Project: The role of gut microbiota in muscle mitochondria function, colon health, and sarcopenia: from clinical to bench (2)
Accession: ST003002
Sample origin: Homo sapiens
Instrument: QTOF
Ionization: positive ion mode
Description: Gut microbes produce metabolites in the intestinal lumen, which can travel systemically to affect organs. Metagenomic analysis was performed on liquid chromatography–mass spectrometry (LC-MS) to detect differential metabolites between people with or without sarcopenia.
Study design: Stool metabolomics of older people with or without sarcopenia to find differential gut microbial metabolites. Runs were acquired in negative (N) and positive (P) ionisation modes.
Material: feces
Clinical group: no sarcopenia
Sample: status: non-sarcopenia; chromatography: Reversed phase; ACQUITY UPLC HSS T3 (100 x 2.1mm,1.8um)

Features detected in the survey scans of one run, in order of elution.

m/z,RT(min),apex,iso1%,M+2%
87.044,5.19,6.4e2,-,-
743.133,5.19,5.5e2,128,-
251.163,5.19,5.2e2,-,-
352.333,5.19,4.9e2,-,-
339.179,5.19,4.4e2,-,-
563.350,5.19,4.2e2,-,-
363.177,5.20,4.3e2,-,-
113.060,5.20,3.1e2,-,-
251.126,5.20,2.9e2,-,-
333.181,5.20,1.4e3,26,-
387.189,5.20,7.0e2,-,-
759.459,5.20,6.2e2,121,-
757.808,5.20,6.0e2,96,-
211.169,5.20,4.1e2,-,-
307.150,5.20,2.6e2,-,-
291.195,5.22,2.3e2,-,-
265.179,5.23,5.9e2,-,-
774.135,5.23,5.7e2,115,-
772.482,5.23,5.2e2,122,-
283.190,5.23,3.5e2,-,-
787.158,5.24,5.9e2,114,-
209.154,5.24,5.7e2,-,-
596.367,5.24,4.7e2,-,-
788.810,5.25,6.9e2,97,-
295.152,5.25,6.1e2,-,-
607.123,5.25,6.4e2,51,-
414.335,5.25,6.4e2,-,-
803.487,5.25,6.1e2,128,-
325.199,5.25,4.8e2,-,-
82.998,5.25,3.6e2,-,-
293.136,5.25,3.2e2,-,-
378.248,5.25,3.0e2,-,-
607.374,5.26,8.0e2,-,-
267.196,5.26,6.9e2,-,-
801.834,5.26,4.8e2,186,-
290.209,5.26,4.8e2,-,-
95.086,5.26,4.3e2,-,-
305.173,5.26,3.7e2,-,-
127.076,5.26,3.2e2,-,-
816.508,5.27,7.5e2,117,-
